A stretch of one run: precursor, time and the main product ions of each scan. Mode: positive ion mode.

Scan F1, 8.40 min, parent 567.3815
LARGE [over 20%] | 329.172	328.157	327.155	313.177	280.193	279.191	278.175	277.171
SMALL [up to 20%] | 558.251	504.348	465.324	442.952	426.316	425.302	425.138	359.134	340.211	330.324	330.169	327.229	326.143	309.229	293.206	286.297	285.295	284.286	278.119	253.265	249.121	249.005	202.117	177.004	164.090	140.953	122.044	91.988

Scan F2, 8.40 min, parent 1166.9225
LARGE [over 20%] | 809.589	808.648	808.583
SMALL [up to 20%] | 986.166	954.732	835.628	828.529	814.195	811.585	810.719	810.598	809.733	807.640	797.624	793.634	788.581	787.602	786.607	783.627	782.648	782.565	772.595	768.569	768.480	761.547	760.583	752.138	749.462	731.257	690.438	647.527	570.397	553.373	549.341	548.223	184.066

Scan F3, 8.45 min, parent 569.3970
LARGE [over 20%] | 329.173	327.156	280.192	279.189	278.178	277.173
SMALL [up to 20%] | 566.457	527.338	511.357	509.262	462.340	373.352	341.300	332.222	331.168	330.177	328.161	313.178	296.996	279.136	268.701	267.266	246.979	246.107	230.202	210.958	205.033	197.008	196.057	183.166	165.050	163.144	144.067	125.928	112.019	98.111

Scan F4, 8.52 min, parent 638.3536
LARGE [over 20%] | 622.305	621.303	565.246	509.184	453.117	335.174
SMALL [up to 20%] | 623.314	605.444	566.327	566.245	510.186	509.262	507.363	434.156	398.788	397.272	339.345	336.177	319.206	313.234	311.195	302.130	297.723	279.105	271.202	270.304	244.212	243.171	241.193	223.047	219.179	215.145	214.163	189.162	187.110	83.994

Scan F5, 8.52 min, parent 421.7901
LARGE [over 20%] | 416.303	405.146	395.238	392.784	375.230	361.203	357.244	355.205	346.792	345.234	345.208	341.191	340.214	339.305	339.216	337.204	337.157	336.142	331.214	330.212	323.164	321.213	313.207	299.142	237.086	215.052	209.187	205.050	184.072	181.031	177.006	163.009	124.994	104.096
SMALL [up to 20%] | 349.082	249.775

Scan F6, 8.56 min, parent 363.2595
LARGE [over 20%] | 313.125	264.158	150.023	149.018	136.025	110.098	105.051	88.990
SMALL [up to 20%] | 361.272	341.237	294.178	271.172	250.077	239.011	149.179	121.020

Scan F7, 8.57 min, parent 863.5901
LARGE [over 20%] | 819.501	808.574	795.598	791.523	737.544	735.546	723.938	686.466	683.233	663.451	630.624	627.520	607.564	606.551	605.543	604.532	603.534	581.806	522.488	505.493	505.357	497.354	497.318	496.210	487.184	433.026	324.995	248.193	243.073	241.101	207.998	184.069	174.212	173.103	144.060	139.110

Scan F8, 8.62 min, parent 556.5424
LARGE [over 20%] | 535.390	508.552	507.357	506.360	505.346	504.345	478.314	477.235	472.990	455.335	442.479	409.298	355.220	343.186	339.219	338.209	337.203	321.196	319.197	313.174	311.290	302.289	300.286	284.271	283.257	271.139	260.892	256.260	255.232	246.007	241.095	240.027	236.125	217.169	132.101
SMALL [up to 20%] | 313.139

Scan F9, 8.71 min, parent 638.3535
LARGE [over 20%] | 621.310	567.251	566.247	565.244	510.188	509.182	479.340	453.117	335.173	288.725	280.111	279.107	271.200	223.044	215.139	166.081
SMALL [up to 20%] | 622.302	605.439	574.380	477.350	466.963	453.172	390.913	329.279	321.046	305.159	281.322	274.108	253.984	243.170	231.165	210.091	189.039	155.090	133.079	51.037

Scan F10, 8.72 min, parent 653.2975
LARGE [over 20%] | 599.210	598.219	597.219	541.157	409.056	385.157
SMALL [up to 20%] | 621.331	598.294	595.397	590.412	543.151	542.154	522.515	510.398	499.423	497.446	485.086	428.010	409.127	387.146	386.155	366.132	365.158	361.309	355.216	330.101	329.091	316.330	279.100	231.075	227.055	223.058	203.157	159.133	147.113	133.075

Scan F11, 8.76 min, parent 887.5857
LARGE [over 20%] | 629.539	628.538	627.531	573.857	341.302	283.012	192.173	184.065
SMALL [up to 20%] | 885.631	885.559	818.601	808.647	782.559	644.282	628.660	626.549	626.210	604.530	596.403	578.662	472.679	402.348	343.256	342.302	335.075	305.233	271.231	271.205	269.216	264.206	241.107	204.176	203.165	189.157	185.068	133.096

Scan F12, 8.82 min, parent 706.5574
LARGE [over 20%] | 184.069
SMALL [up to 20%] | 706.564	701.713	688.495	686.230	649.392	644.291	643.282	565.547	564.539	561.509	526.465	523.507	521.279	402.959	370.228	360.350	355.224	339.279	311.283	308.289	308.181	301.138	275.269	243.209	223.055	201.148	186.072	185.068	179.114	177.107	135.112	134.082	124.999	120.983	83.925

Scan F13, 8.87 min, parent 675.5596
LARGE [over 20%] | 509.177	184.068
SMALL [up to 20%] | 672.929	629.161	628.184	626.196	621.303	583.261	566.238	565.245	555.327	536.349	532.367	462.342	392.765	392.280	383.374	354.209	340.340	339.334	339.214	338.322	335.172	333.147	313.196	313.055	271.205	257.242	247.210	223.118	223.044	215.128	186.068	185.075	144.079	125.010

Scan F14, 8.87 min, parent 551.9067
LARGE [over 20%] | 537.285	506.351	492.331	476.319	462.325	429.386	423.298	421.234	417.234	416.803	412.770	407.766	405.775	392.270	391.764	384.396	364.220	358.223	357.252	357.147	355.206	350.247	346.208	339.258	339.217	337.200	331.171	319.192	319.093	273.174	221.136	210.106	144.069	133.083	130.079	112.111

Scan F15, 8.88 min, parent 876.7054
LARGE [over 20%] | 874.664	872.636	809.579	808.580	750.509	750.203	604.532	603.530	536.220	449.285	367.192	272.254	186.067	185.071	184.069
SMALL [up to 20%] | 874.759	873.589	836.199	811.638	811.595	790.550	767.428	749.535	699.565	698.568	690.585	643.288	615.552	599.498	583.833	536.502	535.129	502.010	455.314	356.346	167.165

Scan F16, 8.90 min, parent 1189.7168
LARGE [over 20%] | 810.593	570.389	569.380	567.369
SMALL [up to 20%] | 837.653	834.599	809.891	809.574	808.566	799.648	796.607	795.580	792.603	789.609	787.580	786.610	785.605	784.613	783.644	776.509	774.658	773.640	767.554	747.572	742.549	718.556	591.829	571.441	571.374	568.896	565.452	565.395	504.352	437.733	277.174	184.066

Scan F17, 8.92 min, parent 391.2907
LARGE [over 20%] | 357.223	321.236	162.940	154.939	150.018	149.017	142.004	138.962
SMALL [up to 20%] | 389.279	376.201	373.332	345.227	340.229	339.218	335.231	328.962	323.214	322.199	322.070	311.290	266.949	252.041	223.061	216.976	203.974	192.952	151.146

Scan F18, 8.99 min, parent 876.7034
LARGE [over 20%] | 808.582	536.500	184.068
SMALL [up to 20%] | 873.715	873.655	873.587	816.587	815.575	809.585	808.669	801.117	770.556	691.495	643.290	628.572	615.571	605.550	603.565	592.949	556.565	556.516	537.504	526.018	521.510	519.504	518.503	486.161	381.328	370.156	270.072	260.118	231.135	217.155	204.082	185.072	124.992

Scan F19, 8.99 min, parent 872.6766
LARGE [over 20%] | 870.628	808.571	537.511	185.083	184.071
SMALL [up to 20%] | 870.554	818.652	817.707	812.561	783.594	643.285	616.559	615.570	614.871	605.522	589.543	588.316	577.538	536.542	525.439	521.338	506.365	502.331	489.043	484.333	463.304	452.919	363.290	357.132	289.155	255.108	185.061	167.181	144.055	141.173	70.013

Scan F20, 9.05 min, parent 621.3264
LARGE [over 20%] | 510.185	509.183	454.124	453.120	335.172	280.112	279.109	271.200	223.046
SMALL [up to 20%] | 566.252	565.241	532.178	511.188	509.257	436.036	397.059	367.031	336.178	321.022	305.160	283.101	274.999	272.205	243.167	241.191	232.183	231.071	224.078	224.052	216.140	215.138	213.161	193.036	175.013	159.072	138.053

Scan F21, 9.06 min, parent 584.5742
LARGE [over 20%] | 582.909	582.693	582.525	532.384	517.352	516.380	507.655	502.313	493.187	492.378	478.344	463.330	445.783	340.222	339.210	321.235	312.301	311.294	310.000	301.285	300.300	293.154	287.018	285.295	285.261	283.268	277.177	264.125	256.259	233.014	227.121	215.137	184.063	159.130	133.080	107.956

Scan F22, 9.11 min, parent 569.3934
LARGE [over 20%] | 567.389	566.630	566.413	561.471	530.353	528.449	516.380	513.554	506.352	496.489	477.210	425.401	423.999	414.742	383.413	343.116	329.176	327.190	324.009	313.178	303.297	285.157	284.298	279.188	278.175	277.172	277.065	266.134	254.016	253.148	208.130	184.061	171.101	167.024	145.117	104.099

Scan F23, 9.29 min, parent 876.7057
LARGE [over 20%] | 809.584	808.578	184.069
SMALL [up to 20%] | 875.059	874.688	874.635	873.589	872.824	872.630	817.604	815.564	814.639	810.604	809.225	800.437	794.588	792.587	782.576	753.487	750.536	741.564	606.544	587.290	556.518	536.507	525.854	518.498	460.286	351.138	347.223	257.264	199.164	185.067	177.120	152.041	146.982

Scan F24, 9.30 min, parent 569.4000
LARGE [over 20%] | 566.623	565.604	549.491	540.217	506.930	504.340	480.209	461.269	460.261	451.307	425.253	421.238	329.174	327.165	314.176	313.172	310.280	301.073	280.192	279.190	277.214	277.184	267.268	248.130	230.114	184.075	157.072	141.156
SMALL [up to 20%] | 507.351	467.382	433.403	330.176	315.174	266.140	227.193	119.867

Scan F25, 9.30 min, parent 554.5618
LARGE [over 20%] | 551.622	541.221	522.488	494.456	488.357	470.808	428.665	312.292	311.292	293.240	270.278	268.994	268.222	261.880	200.190	134.080
SMALL [up to 20%] | 552.621	552.582	552.518	552.475	551.369	549.505	547.627	546.692	511.302	495.222	440.297	421.348	380.245	311.333	283.259	273.059	264.051	236.123	225.039	188.058

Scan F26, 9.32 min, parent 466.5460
LARGE [over 20%] | 465.032	464.341	463.459	461.961	457.146	447.945	438.333	426.185	425.175	398.479	365.386	351.260	328.014	320.202	317.992	270.998	174.993	121.961

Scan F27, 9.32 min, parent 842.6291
LARGE [over 20%] | 785.543	185.072	184.067
SMALL [up to 20%] | 839.640	820.606	816.371	808.595	794.610	788.587	787.584	786.553	784.580	783.561	782.475	780.540	770.594	663.583	660.538	653.536	629.555	603.528	580.549	528.343	502.500	469.893	467.223	401.040	391.811	389.294	297.085	294.703	267.993	260.208	219.174	183.228	145.079

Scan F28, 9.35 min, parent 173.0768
LARGE [over 20%] | 171.104	171.081	161.097	160.094	159.088	158.088	157.081	156.074	155.051	155.009	147.080	145.069	144.086	143.076	143.057	128.045	127.049	125.962	116.049
SMALL [up to 20%] | 155.133	115.048

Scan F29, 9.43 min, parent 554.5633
LARGE [over 20%] | 493.223	312.296	311.287	299.057	298.308	283.265	271.280	270.277	266.985	177.104	150.128	144.069
SMALL [up to 20%] | 552.597	551.627	506.307	504.340	492.322	457.882	430.207	372.337	363.059	344.308	313.721	313.294	309.163	301.049	297.301	284.278	268.267	256.247	254.289	200.216	101.050

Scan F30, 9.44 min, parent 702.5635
LARGE [over 20%] | 700.524	562.532	433.262	365.257	341.283	340.289	340.196	339.289	308.302	293.141	279.269	277.244	266.283	264.271	217.120	184.069	158.088	109.090	108.930
SMALL [up to 20%] | 700.510	700.485	700.470	684.617	681.398	655.908	596.306	582.358	364.260	314.274	313.266	309.188	265.265	186.238	171.111	125.090	124.992

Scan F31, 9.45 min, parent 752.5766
LARGE [over 20%] | 607.560	361.271	184.068
SMALL [up to 20%] | 749.620	748.586	748.255	610.946	609.369	608.561	578.529	571.467	520.962	467.288	466.325	420.316	392.290	390.304	364.299	353.326	337.282	311.256	308.293	282.764	277.251	269.226	262.199	186.074	185.071	162.920	150.961	148.919	146.973	133.082	121.101	115.104	50.000

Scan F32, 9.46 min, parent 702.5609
LARGE [over 20%] | 700.471	364.260	339.287	184.068
SMALL [up to 20%] | 700.661	684.592	666.540	595.957	561.525	551.349	448.345	438.309	438.271	365.262	341.299	340.293	339.122	325.260	325.210	313.277	279.268	266.251	265.251	249.125	228.127	220.209	179.117	169.150	165.155	158.083	144.067	137.855	125.092	113.950	107.119	99.076

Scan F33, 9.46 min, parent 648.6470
LARGE [over 20%] | 282.278	265.266	264.268	252.268	184.067	157.082
SMALL [up to 20%] | 646.501	645.485	632.620	630.625	612.609	583.358	562.368	548.601	505.842	486.346	391.209	366.376	350.311	349.351	333.075	315.175	283.285	264.980	264.184	264.029	263.798	261.233	243.160	243.129	236.196	222.109	191.121	183.056	173.001	146.116

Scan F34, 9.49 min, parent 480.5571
LARGE [over 20%] | 480.556	463.169	441.296	283.249	275.072	268.036	265.271	264.260	253.091	206.952	198.035	189.007	178.960	160.013	97.021
SMALL [up to 20%] | 459.374	442.296	425.828	420.818	371.789	357.802	343.891	331.802	305.008	282.279	256.251	223.094	217.965	144.947	133.076

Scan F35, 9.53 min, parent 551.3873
LARGE [over 20%] | 313.175	311.287	311.161	310.270	270.279	124.008
SMALL [up to 20%] | 549.309	544.415	531.380	530.344	528.371	516.480	506.374	503.348	484.732	477.257	469.957	469.371	350.746	321.040	315.174	314.178	310.957	298.304	290.151	288.770	282.278	263.185	262.791	261.175	252.996	243.026	223.168	197.150	127.110	102.977

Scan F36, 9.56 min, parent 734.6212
LARGE [over 20%] | 184.068
SMALL [up to 20%] | 732.588	732.507	731.629	681.492	670.602	594.598	593.332	592.804	592.565	591.623	591.582	590.568	580.281	451.320	392.284	362.203	357.192	352.141	339.289	314.267	308.290	277.118	269.161	266.254	265.249	251.180	185.070	184.010	165.099	133.928	133.080	124.994	119.845	113.125	95.080

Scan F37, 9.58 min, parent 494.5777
LARGE [over 20%] | 492.548	492.419	491.598	476.315	459.809	441.839	393.380	384.212	377.093	324.263	300.211	293.042	240.259	217.026	181.045

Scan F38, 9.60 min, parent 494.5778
LARGE [over 20%] | 492.547	453.834	428.369	404.963	326.280	270.298	238.725	235.051	199.052	181.045	167.083
SMALL [up to 20%] | 493.077	492.507	492.273	469.328	458.227	428.871	422.865	272.294	187.031	137.055

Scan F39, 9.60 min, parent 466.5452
LARGE [over 20%] | 464.342	464.235	457.087	443.200	432.302	407.244	380.070	367.932	365.223	364.216	326.873	325.163	320.032	269.997	258.795	252.971	243.756	226.055	217.041	196.969	161.011

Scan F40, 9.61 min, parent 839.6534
LARGE [over 20%] | 836.602	835.604	776.520	770.598	651.539	185.070	184.068
SMALL [up to 20%] | 798.120	786.520	785.579	785.535	778.563	776.535	775.513	768.574	661.542	660.554	654.605	652.533	630.555	606.584	578.538	547.479	528.783	508.297	504.367	476.372	373.182	372.092	362.264	337.264	297.216	275.230	189.102	186.078	146.976

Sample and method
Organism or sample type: Homo sapiens
MS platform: maXis
Material: sputum
Clinical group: cystic fibrosis
Extract: ethyl acetate then methanol
Project: Old Sputum Longitudinal
